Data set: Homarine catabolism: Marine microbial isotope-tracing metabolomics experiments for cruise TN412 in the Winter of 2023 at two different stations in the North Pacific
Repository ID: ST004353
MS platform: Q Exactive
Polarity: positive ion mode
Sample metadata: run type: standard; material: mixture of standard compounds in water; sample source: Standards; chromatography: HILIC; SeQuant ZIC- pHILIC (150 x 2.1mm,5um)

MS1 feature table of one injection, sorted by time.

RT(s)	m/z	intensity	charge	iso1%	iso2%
312	279.159	4.2e4	-	-	-
312	172.097	3.8e4	-	-	-
312	156.991	3.6e4	-	-	-
312	125.091	2.9e4	-	-	-
313	296.918	4.1e4	-	-	-
314	136.475	6.6e4	-	-	-
314	105.045	4.4e4	-	-	-
314	94.041	6.2e4	-	-	-
314	235.162	5.0e4	-	-	-
315	215.088	4.9e4	-	-	-
315	223.097	4.3e4	-	-	-
316	138.069	1.2e5	-	-	-
316	136.145	1.2e5	-	-	-
316	136.022	1.1e5	-	-	-
316	112.175	7.9e4	-	-	-
316	112.051	6.3e4	-	-	-
316	254.136	5.6e4	-	-	-
316	88.051	4.5e4	-	-	-
317	135.980	7.3e4	-	-	-
317	473.397	7.2e4	-	-	-
317	257.267	4.7e4	-	-	-
317	115.095	4.1e4	-	-	-
318	160.062	9.1e4	-	-	-
318	77.039	4.3e4	-	-	-
318	123.977	4.0e4	-	-	-
319	103.087	1.6e5	-	-	-
319	158.044	8.8e4	-	-	-
319	522.100	7.5e4	-	-	-
320	318.166	6.5e4	-	-	-
320	213.094	5.1e4	-	-	-
321	347.150	8.0e4	-	-	-
321	67.055	8.0e4	-	-	-
321	117.066	7.8e4	-	-	-
321	198.185	5.8e4	-	-	-
321	365.208	3.5e4	-	-	-
322	349.144	8.8e4	-	-	-
322	444.096	7.8e4	-	-	-
322	177.088	7.7e4	-	-	-
322	352.160	4.0e4	-	-	-
323	290.269	5.9e4	-	-	-
323	136.475	9.4e4	-	-	-
323	135.651	9.4e4	-	-	-
323	109.051	8.5e4	-	-	-
324	91.055	2.3e5	-	-	-
324	82.066	5.2e4	-	-	-
324	129.957	4.3e4	-	-	-
325	358.931	5.4e4	-	-	-
325	115.076	4.7e4	-	-	-
325	256.165	3.9e4	-	-	-
326	112.200	3.8e4	-	-	-
328	199.169	5.1e4	-	-	-
329	114.119	1.6e5	-	-	-
329	94.046	1.5e5	-	-	-
329	89.072	1.2e5	-	-	-
329	499.102	7.5e4	-	-	-
329	174.113	5.4e4	-	-	-
329	115.123	3.1e4	-	-	-
330	249.121	1.1e5	-	-	-
330	384.359	4.0e4	-	-	-
330	105.045	4.0e4	-	-	-
330	130.086	3.7e4	-	-	-
330	234.185	3.6e4	-	-	-
330	492.324	3.5e4	-	-	-
330	114.128	3.4e4	-	-	-
331	228.232	4.3e4	-	-	-
331	163.076	2.9e4	-	-	-
332	112.062	5.2e4	-	-	-
332	297.049	4.4e4	-	-	-
332	117.103	4.0e4	-	-	-
332	88.051	3.5e4	-	-	-
332	111.092	6.7e4	-	-	-
332	216.095	4.1e4	-	-	-
333	98.985	3.7e4	-	-	-
333	233.112	3.6e4	-	-	-
333	95.044	3.0e4	-	-	-
334	279.159	3.8e4	-	-	-
334	91.042	3.5e4	-	-	-
335	172.884	2.4e5	-	-	-
335	123.056	4.4e4	-	-	-
335	358.932	4.1e4	-	-	-
335	149.082	3.9e4	-	-	-
335	213.910	3.7e4	-	-	-
335	69.045	2.8e4	-	-	-
336	70.066	7.7e4	-	-	-
336	87.092	6.3e4	-	-	-
336	141.102	2.8e4	-	-	-
337	119.082	8.2e4	-	-	-
337	152.047	4.4e4	-	-	-
337	155.093	4.3e4	-	-	-
337	153.139	3.6e4	-	-	-
337	239.149	3.5e4	-	-	-
337	89.060	3.2e4	-	-	-
337	139.098	3.1e4	-	-	-
337	227.181	3.0e4	-	-	-
338	113.110	2.3e5	-	-	-
338	352.198	4.7e4	-	-	-
338	114.003	3.1e4	-	-	-
338	158.986	2.8e4	-	-	-
339	325.154	6.0e4	-	-	-
339	173.081	3.2e4	-	-	-
340	233.151	3.9e4	-	-	-
340	296.918	2.8e4	-	-	-
340	338.056	2.8e4	-	-	-
341	207.018	1.3e5	-	-	-
341	113.751	6.3e4	-	-	-
341	156.991	5.5e4	-	-	-
341	256.166	4.9e4	-	-	-
341	97.040	4.6e4	-	-	-
341	112.421	4.5e4	-	-	-
341	195.123	4.5e4	-	-	-
341	113.976	4.3e4	-	-	-
341	106.066	3.6e4	-	-	-
341	96.045	3.3e4	-	-	-
342	158.030	1.4e5	-	-	-
342	114.384	5.5e4	-	-	-
342	228.123	5.4e4	-	-	-
342	114.156	4.2e4	-	-	-
342	355.935	3.3e4	-	-	-
342	210.930	3.0e4	-	-	-
342	405.200	2.8e4	-	-	-
342	165.991	7.3e4	-	-	-
342	60.045	7.0e4	-	-	-
342	422.100	6.9e4	-	-	-
342	214.984	6.4e4	-	-	-
342	164.971	5.0e4	-	-	-
342	327.149	4.8e4	-	-	-
342	172.097	4.5e4	-	-	-
342	313.996	4.4e4	-	-	-
342	234.185	3.2e4	-	-	-
343	477.106	1.6e5	-	-	-
343	409.105	1.2e5	-	-	-
343	208.935	9.3e4	-	-	-
343	451.401	8.1e4	-	-	-
343	334.944	5.2e4	-	-	-
343	115.964	4.5e4	-	-	-
343	65.027	3.7e4	-	-	-
343	132.102	3.6e4	-	-	-
343	298.097	3.6e4	-	-	-
344	249.107	1.5e5	-	-	-
344	178.986	1.0e5	-	-	-
344	96.081	9.7e4	-	-	-
344	177.075	4.5e4	-	-	-
344	107.967	4.1e4	-	-	-
344	222.950	4.1e4	-	-	-
344	337.036	3.3e4	-	-	-
345	407.266	5.5e4	-	-	-
345	141.983	4.9e4	-	-	-
345	135.102	4.5e4	-	-	-
345	129.957	3.2e4	-	-	-
346	158.154	3.6e4	-	-	-
346	112.076	3.0e4	-	-	-
347	193.002	1.1e5	-	-	-
347	212.074	7.9e4	-	-	-
347	200.968	6.2e4	-	-	-
347	186.953	5.4e4	-	-	-
347	241.004	4.7e4	-	-	-
347	180.982	4.6e4	-	-	-
347	219.048	2.7e4	-	-	-
348	139.988	1.6e5	-	-	-
348	230.917	8.7e4	-	-	-
348	392.288	5.8e4	-	-	-
348	194.998	5.0e4	-	-	-
348	152.022	3.6e4	-	-	-
349	365.050	4.8e4	-	-	-
349	140.107	4.6e4	-	-	-
349	112.024	3.9e4	-	-	-
349	95.044	3.1e4	-	-	-
350	209.013	6.0e4	-	-	-
350	116.073	5.6e4	-	-	-
350	365.207	3.7e4	-	-	-
350	72.045	3.4e4	-	-	-
350	362.093	3.0e4	-	-	-
351	340.348	3.8e4	-	-	-
351	103.087	1.7e5	-	-	-
351	112.051	5.8e4	-	-	-
351	256.059	4.0e4	-	-	-
351	154.086	3.1e4	-	-	-
352	112.175	6.4e4	-	-	-
352	112.201	3.3e4	-	-	-
353	69.045	3.5e4	-	-	-
355	142.004	2.7e4	-	-	-
356	400.244	9.9e4	-	-	-
358	338.056	3.8e4	-	-	-
358	199.181	3.6e4	-	-	-
359	84.056	2.5e5	-	-	-
359	102.067	2.0e5	-	-	-
359	151.098	1.9e5	-	-	-
359	136.087	1.8e5	-	-	-
359	274.910	1.8e5	-	-	-
359	117.066	1.5e5	-	-	-
359	123.067	1.4e5	-	-	-
359	89.072	1.4e5	-	-	-
359	64.017	1.3e5	-	-	-
359	128.082	1.3e5	-	-	-
359	179.093	1.3e5	-	-	-
359	139.098	1.2e5	-	-	-
359	166.098	1.2e5	-	-	-
359	164.093	1.2e5	-	-	-
359	163.098	1.1e5	-	-	-
359	149.082	1.1e5	-	-	-
359	167.093	1.0e5	-	-	-
359	152.082	9.8e4	-	-	-
359	126.066	9.8e4	-	-	-
359	100.051	8.9e4	-	-	-
359	138.103	8.8e4	-	-	-
359	110.097	8.8e4	-	-	-
359	165.114	8.7e4	-	-	-
359	340.882	7.3e4	-	-	-
359	111.092	6.8e4	-	-	-
359	153.077	6.7e4	-	-	-
359	109.076	5.9e4	-	-	-
359	119.082	5.8e4	-	-	-
359	129.957	5.7e4	-	-	-
359	195.123	5.2e4	-	-	-
359	233.113	5.1e4	-	-	-
359	142.098	5.0e4	-	-	-
359	318.900	4.8e4	-	-	-
359	296.918	4.6e4	-	-	-
359	75.100	4.3e4	-	-	-
359	137.998	4.1e4	-	-	-
359	139.087	4.0e4	-	-	-
359	236.113	3.7e4	-	-	-
359	215.089	3.7e4	-	-	-
359	96.056	3.5e4	-	-	-
359	85.040	3.5e4	-	-	-
359	125.091	3.4e4	-	-	-
359	366.373	3.4e4	-	-	-
359	380.875	3.3e4	-	-	-
359	164.136	3.3e4	-	-	-
359	135.067	3.1e4	-	-	-
359	424.263	2.8e4	-	-	-
360	123.056	4.8e4	-	-	-
360	103.040	4.6e4	-	-	-
360	111.067	4.3e4	-	-	-
360	98.985	3.7e4	-	-	-
361	256.264	2.3e5	1	21	-
361	109.102	3.9e4	-	-	-
361	163.076	3.9e4	-	-	-
361	310.311	3.4e4	-	-	-
362	94.046	1.5e5	-	-	-
362	112.421	5.3e4	-	-	-
362	105.045	4.9e4	-	-	-
362	97.040	2.9e4	-	-	-
362	155.107	2.9e4	-	-	-
362	150.027	2.8e4	-	-	-
363	334.944	3.9e4	-	-	-
363	257.150	3.3e4	-	-	-
363	156.991	2.7e4	-	-	-
364	112.051	3.9e4	-	-	-
364	96.045	2.7e4	-	-	-
365	112.421	3.7e4	-	-	-
365	138.103	2.9e4	-	-	-
365	122.097	2.7e4	-	-	-
366	341.104	4.9e4	-	-	-
366	73.066	4.6e4	-	-	-
366	420.146	3.5e4	-	-	-
366	288.290	3.1e4	-	-	-
366	213.094	3.0e4	-	-	-
366	108.081	3.0e4	-	-	-
366	191.111	2.7e4	-	-	-
368	277.199	1.8e5	-	-	-
368	139.050	3.1e4	-	-	-
369	193.134	6.8e4	-	-	-
369	259.148	3.6e4	-	-	-
369	153.139	3.0e4	-	-	-
370	355.368	3.2e4	-	-	-
370	99.092	3.0e4	-	-	-
370	93.045	2.9e4	-	-	-
371	82.538	4.8e4	-	-	-
372	312.041	1.0e5	-	-	-
372	252.025	3.1e4	-	-	-
372	137.082	9.9e4	-	-	-
372	123.067	5.3e4	-	-	-
372	177.055	5.1e4	-	-	-
372	226.180	4.2e4	-	-	-
372	138.103	3.5e4	-	-	-
372	219.048	3.2e4	-	-	-
372	156.077	3.2e4	-	-	-
372	135.067	3.1e4	-	-	-
372	352.160	2.9e4	-	-	-
373	112.051	4.1e4	-	-	-
373	167.093	3.2e4	-	-	-
373	85.040	2.8e4	-	-	-
373	282.030	2.8e4	-	-	-
374	241.155	1.3e5	-	-	-
375	112.087	1.6e5	3	30	-
376	112.051	5.0e4	-	-	-
376	65.027	3.0e4	-	-	-
376	154.086	3.0e4	-	-	-
376	66.035	2.7e4	-	-	-
377	313.996	4.7e4	-	-	-
378	144.066	1.4e5	-	-	-
378	112.421	4.2e4	-	-	-
378	102.034	3.9e4	-	-	-
379	297.049	5.1e4	-	-	-
379	343.296	4.9e4	-	-	-
382	384.359	4.4e4	-	-	-
382	195.088	3.6e4	-	-	-
382	170.079	3.2e4	-	-	-
382	304.249	3.1e4	-	-	-
382	101.035	3.1e4	-	-	-
383	257.150	3.5e4	-	-	-
384	251.985	7.1e4	-	-	-
384	421.166	5.1e4	-	-	-
384	368.115	3.4e4	-	-	-
384	213.094	3.3e4	-	-	-
384	332.186	3.2e4	-	-	-
384	114.128	3.1e4	-	-	-
384	125.090	2.9e4	-	-	-
385	103.087	1.6e5	-	-	-
385	310.062	6.5e4	-	-	-
385	126.103	6.3e4	-	-	-
385	230.248	6.2e4	-	-	-
385	112.421	5.2e4	-	-	-
385	98.985	3.4e4	-	-	-
386	112.062	4.8e4	-	-	-
386	94.546	2.8e4	-	-	-
386	106.066	2.8e4	-	-	-
386	366.212	2.7e4	-	-	-
387	137.082	1.1e5	-	-	-
387	151.098	7.1e4	-	-	-
387	126.092	4.6e4	-	-	-
387	365.207	4.0e4	-	-	-
387	164.093	3.9e4	-	-	-
387	98.061	3.5e4	-	-	-
387	138.103	3.4e4	-	-	-
387	85.040	3.2e4	-	-	-
387	148.087	3.0e4	-	-	-
387	236.113	3.0e4	-	-	-
388	355.934	3.5e4	-	-	-
388	104.037	2.7e4	-	-	-
389	195.996	1.3e5	-	-	-
389	112.051	5.3e4	-	-	-
389	89.080	3.0e4	-	-	-
389	219.048	2.8e4	-	-	-
390	360.324	5.7e4	-	-	-
391	95.044	3.3e4	-	-	-
391	102.034	2.8e4	-	-	-
392	154.098	4.5e4	-	-	-
392	96.056	3.5e4	-	-	-
392	72.045	3.4e4	-	-	-
392	69.045	3.3e4	-	-	-
393	85.029	1.7e5	-	-	-
393	398.374	1.0e5	-	-	-
393	311.020	1.3e5	-	-	-
393	274.122	5.0e4	-	-	-
394	121.072	1.5e5	-	-	-
395	62.037	8.3e4	-	-	-
395	97.992	7.7e4	-	-	-
396	316.189	1.0e5	-	-	-
396	284.295	9.2e4	-	-	-
396	122.097	3.4e4	-	-	-
397	102.067	1.4e5	-	-	-
397	112.421	4.9e4	-	-	-
397	91.051	4.0e4	-	-	-
397	171.138	4.0e4	-	-	-
397	217.305	3.7e4	-	-	-
397	97.040	3.2e4	-	-	-
397	193.002	2.9e4	-	-	-
398	112.175	5.7e4	-	-	-
398	67.042	3.1e4	-	-	-
398	139.123	3.0e4	-	-	-
400	358.932	6.5e4	-	-	-
400	298.097	3.9e4	-	-	-
400	240.121	3.0e4	-	-	-
401	206.102	2.3e5	-	-	-
401	180.160	7.0e4	-	-	-
401	212.074	6.7e4	-	-	-
401	234.134	5.3e4	-	-	-
401	385.102	4.4e4	-	-	-
401	159.031	4.2e4	-	-	-
402	80.050	9.1e4	-	-	-
402	221.147	4.0e4	-	-	-
404	147.003	1.2e5	-	-	-
404	405.200	6.0e4	-	-	-
404	186.944	5.4e4	-	-	-
404	234.186	4.9e4	-	-	-
404	142.086	8.2e4	-	-	-
404	112.051	5.6e4	-	-	-
404	228.123	3.9e4	-	-	-
404	115.095	3.6e4	-	-	-
404	227.177	3.3e4	-	-	-
405	171.065	1.2e5	-	-	-
405	189.076	7.3e4	-	-	-
405	279.159	4.4e4	-	-	-
405	109.102	2.8e4	-	-	-
405	215.164	2.8e4	-	-	-
405	178.986	2.8e4	-	-	-
406	87.045	1.3e5	-	-	-
406	131.070	8.8e4	-	-	-
406	338.181	5.3e4	-	-	-
407	352.160	5.7e4	-	-	-
407	223.096	4.6e4	-	-	-
407	218.308	3.4e4	-	-	-
407	492.324	3.2e4	-	-	-
408	159.065	9.5e4	-	-	-
408	292.960	8.6e4	-	-	-
408	115.076	4.4e4	-	-	-
408	218.978	3.7e4	-	-	-
409	118.123	3.9e4	-	-	-
